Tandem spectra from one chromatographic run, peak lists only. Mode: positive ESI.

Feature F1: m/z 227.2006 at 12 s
#m/z | intensidad
100.112 | 0.089
119.885 | 0.019
145.120 | 0.020
148.021 | 0.019
180.144 | 0.019
181.086 | 0.023
182.843 | 0.019
196.931 | 0.018
199.075 | 0.038
199.112 | 0.026
208.788 | 0.019
209.164 | 0.080
227.200 | 1.000

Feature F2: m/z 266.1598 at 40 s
#m/z | intensidad
73.028 | 0.961
103.038 | 1.000
116.070 | 0.621
147.064 | 0.756
160.096 | 0.703
175.059 | 0.889
198.112 | 0.353
206.118 | 0.329
234.114 | 0.334
248.055 | 0.300
248.090 | 0.865
248.129 | 0.573

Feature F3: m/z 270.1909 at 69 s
#m/z | intensidad
101.060 | 0.056
195.113 | 0.066
197.091 | 1.000
211.108 | 0.061
225.133 | 0.056
226.130 | 0.278
234.114 | 0.047
239.102 | 0.079
241.081 | 0.719
252.086 | 0.065
252.124 | 0.040

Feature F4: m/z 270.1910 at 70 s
#m/z | intensidad
101.060 | 0.065
195.113 | 0.071
197.091 | 1.000
225.135 | 0.076
226.131 | 0.315
239.101 | 0.088
241.081 | 0.706
252.085 | 0.076
252.124 | 0.055

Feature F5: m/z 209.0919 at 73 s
#m/z | intensidad
94.064 | 0.165
120.044 | 0.033
135.022 | 0.051
135.079 | 0.042
136.075 | 0.122
146.060 | 0.072
149.058 | 0.060
149.070 | 0.078
149.096 | 0.095
150.054 | 0.062
151.074 | 0.039
153.033 | 0.047
163.074 | 0.061
163.086 | 0.081
163.111 | 0.048
164.070 | 0.052
167.069 | 0.051
173.037 | 0.078
174.054 | 0.051
177.053 | 0.032
179.081 | 0.056
181.097 | 0.070
181.121 | 0.034
191.068 | 0.033
191.082 | 0.103
191.103 | 0.077
192.065 | 0.229
209.093 | 1.000

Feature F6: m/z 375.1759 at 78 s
#m/z | intensidad
52.018 | 0.010
60.967 | 0.008
76.964 | 0.008
91.959 | 0.009
94.894 | 0.008
121.842 | 0.014
124.083 | 0.009
194.178 | 0.009
237.200 | 0.009
244.105 | 0.023
245.833 | 0.010
250.068 | 0.009
259.128 | 0.010
261.212 | 0.010
285.116 | 0.009
310.113 | 0.018
313.116 | 0.009
316.129 | 0.032
316.661 | 0.009
325.914 | 0.008
329.107 | 0.013
331.150 | 0.124
342.140 | 0.028
347.118 | 0.017
357.106 | 0.026
357.142 | 0.017
360.151 | 0.063
375.172 | 1.000

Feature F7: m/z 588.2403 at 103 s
#m/z | intensidad
152.070 | 0.049
210.075 | 0.057
221.091 | 0.041
222.075 | 1.000
224.091 | 0.884
233.091 | 0.081
235.108 | 0.126
238.107 | 0.415
242.101 | 0.062
256.116 | 0.049
260.112 | 0.041
261.086 | 0.042
265.117 | 0.053
267.098 | 0.043
279.097 | 0.063
281.111 | 0.049
299.122 | 0.071
347.144 | 0.541
429.145 | 0.078
430.156 | 0.060
442.154 | 0.048
460.168 | 0.078
470.150 | 0.058
474.183 | 0.074
488.163 | 0.149
520.191 | 0.240
552.209 | 0.047
588.234 | 0.066

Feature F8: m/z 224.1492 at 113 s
#m/z | intensidad
74.971 | 0.180
136.076 | 0.234
150.091 | 0.208
164.070 | 0.441
178.051 | 0.197
178.084 | 0.563
188.107 | 0.209
192.066 | 0.432
192.102 | 0.415
196.061 | 0.383
196.098 | 0.427
206.045 | 0.297
206.079 | 1.000
206.115 | 0.841
206.154 | 0.295

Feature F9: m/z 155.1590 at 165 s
#m/z | intensidad
91.054 | 0.167
92.060 | 0.264
121.097 | 0.745
155.158 | 1.000

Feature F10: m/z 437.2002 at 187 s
#m/z | intensidad
375.196 | 0.006
391.191 | 0.009
419.136 | 0.008
437.195 | 1.000

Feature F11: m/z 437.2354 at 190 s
#m/z | intensidad
419.138 | 0.010
420.121 | 0.008
437.240 | 1.000

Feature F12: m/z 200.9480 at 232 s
#m/z | intensidad
172.953 | 0.034
173.059 | 0.005
173.096 | 0.012
176.061 | 0.007
177.069 | 0.044
195.080 | 0.011
200.947 | 1.000

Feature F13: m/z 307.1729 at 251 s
#m/z | intensidad
185.136 | 1.000
186.139 | 0.081
307.172 | 0.712

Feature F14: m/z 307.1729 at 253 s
#m/z | intensidad
185.136 | 1.000
186.139 | 0.076
307.172 | 0.813

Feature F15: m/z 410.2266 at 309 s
#m/z | intensidad
354.242 | 0.051
391.222 | 0.053
392.216 | 1.000
393.219 | 0.135
410.225 | 0.129

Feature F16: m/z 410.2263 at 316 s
#m/z | intensidad
154.086 | 0.009
310.174 | 0.005
372.252 | 0.015
373.256 | 0.008
410.227 | 1.000

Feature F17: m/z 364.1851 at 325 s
#m/z | intensidad
363.191 | 0.425
364.184 | 1.000

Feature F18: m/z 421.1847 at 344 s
#m/z | intensidad
273.112 | 0.044
273.148 | 0.044
283.133 | 0.063
297.116 | 0.051
297.145 | 0.057
301.144 | 0.047
311.127 | 0.045
315.123 | 0.060
315.158 | 0.078
325.143 | 0.067
329.140 | 0.065
339.159 | 0.048
343.118 | 0.052
343.155 | 0.077
347.151 | 0.058
357.169 | 0.046
359.184 | 0.046
361.129 | 0.066
361.167 | 0.083
371.151 | 0.050
375.180 | 0.067
377.156 | 0.075
385.161 | 0.056
389.119 | 0.093
389.172 | 0.073
403.129 | 0.056
403.173 | 0.105
421.190 | 1.000

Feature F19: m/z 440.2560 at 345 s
#m/z | intensidad
408.229 | 1.000

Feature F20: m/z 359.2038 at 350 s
#m/z | intensidad
229.181 | 0.013
256.205 | 0.012
257.209 | 0.009
359.203 | 1.000

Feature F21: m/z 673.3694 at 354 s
#m/z | intensidad
176.106 | 0.566
177.110 | 0.115
206.117 | 0.095
234.111 | 0.072
585.351 | 0.369
586.355 | 0.284
673.367 | 1.000

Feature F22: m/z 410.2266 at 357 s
#m/z | intensidad
154.086 | 0.011
164.106 | 0.009
208.133 | 0.005
236.164 | 0.005
310.173 | 0.007
372.253 | 0.009
410.226 | 1.000

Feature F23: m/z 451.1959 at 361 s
#m/z | intensidad
123.079 | 0.415
135.080 | 0.492
137.059 | 0.619
171.080 | 0.417
177.089 | 0.441
207.090 | 0.473
257.116 | 0.608
271.095 | 0.554
299.127 | 0.497
313.142 | 0.773
317.136 | 0.466
331.118 | 0.426
337.138 | 0.384
355.151 | 0.632
373.125 | 0.479
373.165 | 0.995
375.138 | 0.468
377.159 | 0.487
389.156 | 0.472
391.131 | 0.488
391.174 | 0.774
401.157 | 0.475
407.165 | 0.948
410.225 | 0.406
419.124 | 1.000
419.169 | 0.704
433.146 | 0.627
433.192 | 0.859

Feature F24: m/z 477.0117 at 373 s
#m/z | intensidad
58.889 | 0.249
138.887 | 0.284
139.053 | 0.259
143.084 | 0.304
171.114 | 0.538
194.225 | 0.286
203.138 | 1.000
214.751 | 0.298
228.002 | 0.242
260.863 | 0.232
270.886 | 0.256
276.082 | 0.256
359.147 | 0.255
415.172 | 0.383
433.182 | 0.988
445.145 | 0.733
452.426 | 0.255
458.309 | 0.437
459.158 | 0.711

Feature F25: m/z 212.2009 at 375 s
#m/z | intensidad
155.142 | 0.018
192.056 | 0.018
212.200 | 1.000

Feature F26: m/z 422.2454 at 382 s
#m/z | intensidad
286.026 | 0.067
304.036 | 0.057
354.238 | 0.057
390.218 | 1.000
422.248 | 0.468

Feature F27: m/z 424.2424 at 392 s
#m/z | intensidad
129.028 | 0.007
133.101 | 0.006
164.107 | 0.011
168.101 | 0.014
173.132 | 0.005
222.148 | 0.006
250.179 | 0.006
309.181 | 0.005
310.174 | 0.019
386.268 | 0.010
387.270 | 0.007
392.216 | 0.006
394.231 | 0.006
424.242 | 1.000

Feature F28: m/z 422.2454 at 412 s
#m/z | intensidad
146.092 | 0.062
354.241 | 0.062
390.218 | 1.000
422.247 | 0.298

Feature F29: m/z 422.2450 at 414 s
#m/z | intensidad
390.218 | 1.000
422.245 | 0.318

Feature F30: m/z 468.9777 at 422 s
#m/z | intensidad
169.013 | 0.054
174.067 | 0.121
175.075 | 0.046
186.015 | 0.017
300.971 | 0.009
324.062 | 0.006
326.951 | 0.010
342.072 | 0.011
468.977 | 1.000

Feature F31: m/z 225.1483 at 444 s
#m/z | intensidad
225.148 | 1.000

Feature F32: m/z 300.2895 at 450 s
#m/z | intensidad
115.075 | 0.103
300.288 | 1.000

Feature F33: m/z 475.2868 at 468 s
#m/z | intensidad
443.155 | 0.006
475.285 | 1.000

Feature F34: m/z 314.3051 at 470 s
#m/z | intensidad
158.190 | 0.024
314.305 | 1.000

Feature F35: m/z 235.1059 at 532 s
#m/z | intensidad
111.053 | 0.215
151.038 | 0.553
152.042 | 0.026
235.105 | 1.000

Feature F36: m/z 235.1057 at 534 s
#m/z | intensidad
111.053 | 0.168
151.039 | 0.453
235.106 | 1.000

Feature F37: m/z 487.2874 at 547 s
#m/z | intensidad
95.085 | 0.006
109.064 | 0.006
133.100 | 0.007
149.095 | 0.006
149.132 | 0.005
161.095 | 0.006
173.095 | 0.006
175.110 | 0.006
179.106 | 0.006
183.116 | 0.006
185.041 | 0.006
205.122 | 0.006
215.175 | 0.007
233.151 | 0.007
243.137 | 0.006
325.232 | 0.005
335.162 | 0.005
349.216 | 0.006
377.210 | 0.006
419.361 | 0.006
423.251 | 0.006
455.198 | 0.007
479.992 | 0.007
483.786 | 0.006
487.285 | 1.000

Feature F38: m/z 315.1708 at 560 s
#m/z | intensidad
114.961 | 0.028
154.108 | 0.317
170.085 | 0.642
186.164 | 0.028
283.115 | 0.033
283.142 | 0.031
315.169 | 1.000

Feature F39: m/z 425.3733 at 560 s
#m/z | intensidad
322.309 | 1.000

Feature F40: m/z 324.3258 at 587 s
#m/z | intensidad
323.080 | 0.006
323.999 | 0.018
324.092 | 0.247
324.148 | 0.021
324.324 | 1.000

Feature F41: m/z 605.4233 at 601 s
#m/z | intensidad
57.073 | 0.006
58.029 | 0.007
63.947 | 0.008
89.059 | 0.010
109.101 | 0.010
121.100 | 0.010
133.085 | 0.008
133.100 | 0.007
145.101 | 0.007
147.079 | 0.006
165.090 | 0.014
181.228 | 0.007
184.073 | 0.020
203.140 | 0.008
205.120 | 0.007
218.102 | 0.008
224.031 | 0.008
262.092 | 0.006
262.222 | 0.008
349.911 | 0.006
448.079 | 0.007
476.950 | 0.008
556.885 | 0.007
569.300 | 0.012
605.422 | 1.000

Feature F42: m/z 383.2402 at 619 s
#m/z | intensidad
81.069 | 0.526
83.085 | 0.459
95.085 | 0.397
107.085 | 0.500
109.101 | 0.901
119.085 | 0.438
121.101 | 0.528
133.101 | 0.626
137.132 | 0.439
147.116 | 0.566
165.090 | 0.356
171.116 | 0.496
173.130 | 0.337
199.058 | 0.402
201.127 | 0.364
213.162 | 0.394
223.111 | 0.447
225.126 | 0.454
241.158 | 0.372
253.158 | 0.395
281.117 | 0.366
282.277 | 1.000
323.199 | 0.698
323.235 | 0.670
327.075 | 0.588
351.196 | 0.423
351.230 | 0.822
365.243 | 0.562

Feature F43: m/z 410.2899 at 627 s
#m/z | intensidad
53.942 | 0.333
53.969 | 0.433
67.971 | 0.366
95.084 | 0.473
124.020 | 0.424
157.068 | 0.404
195.968 | 0.387
249.111 | 0.842
302.994 | 0.427
370.727 | 0.430
392.305 | 1.000
407.996 | 0.786

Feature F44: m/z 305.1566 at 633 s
#m/z | intensidad
304.084 | 0.013
304.300 | 0.006
305.039 | 0.116
305.093 | 0.192
305.132 | 0.030
305.156 | 1.000
305.242 | 0.026

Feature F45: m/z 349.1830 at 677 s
#m/z | intensidad
348.053 | 0.008
349.064 | 0.102
349.182 | 1.000

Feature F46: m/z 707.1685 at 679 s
#m/z | intensidad
77.994 | 0.120
129.061 | 0.124
133.000 | 0.149
166.923 | 0.138
273.110 | 0.123
292.780 | 0.137
338.797 | 0.140
454.219 | 0.213
459.446 | 0.161
519.358 | 0.145
673.033 | 0.149
688.790 | 0.126
707.174 | 1.000

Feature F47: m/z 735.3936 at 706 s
#m/z | intensidad
104.106 | 0.009
139.830 | 0.008
189.966 | 0.009
216.798 | 0.009
267.106 | 0.010
283.264 | 0.045
284.263 | 0.018
304.380 | 0.010
311.293 | 0.011
312.296 | 0.010
335.999 | 0.009
429.525 | 0.010
458.339 | 0.010
477.183 | 0.010
505.261 | 0.011
558.476 | 0.025
559.479 | 0.019
615.433 | 0.020
664.508 | 0.010
735.390 | 1.000

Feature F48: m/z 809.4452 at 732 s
#m/z | intensidad
270.984 | 0.120
273.178 | 0.083
299.192 | 0.069
329.027 | 0.107
555.218 | 1.000
581.233 | 0.596
809.440 | 0.798

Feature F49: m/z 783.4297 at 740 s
#m/z | intensidad
270.985 | 0.096
273.179 | 0.090
329.027 | 0.049
555.219 | 1.000
556.223 | 0.188
783.427 | 0.448

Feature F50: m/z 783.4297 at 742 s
#m/z | intensidad
270.985 | 0.112
273.179 | 0.102
329.027 | 0.051
555.219 | 1.000
556.221 | 0.168
783.427 | 0.493

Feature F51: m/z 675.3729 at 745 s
#m/z | intensidad
70.908 | 0.028
76.960 | 0.031
78.915 | 0.033
232.107 | 0.030
258.046 | 0.032
277.254 | 0.034
325.171 | 0.029
435.281 | 0.115
473.353 | 0.032
523.469 | 0.052
531.574 | 0.031
545.453 | 0.031
675.364 | 1.000

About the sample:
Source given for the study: environmental samples
MS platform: LTQ Orbitrap Elite
Study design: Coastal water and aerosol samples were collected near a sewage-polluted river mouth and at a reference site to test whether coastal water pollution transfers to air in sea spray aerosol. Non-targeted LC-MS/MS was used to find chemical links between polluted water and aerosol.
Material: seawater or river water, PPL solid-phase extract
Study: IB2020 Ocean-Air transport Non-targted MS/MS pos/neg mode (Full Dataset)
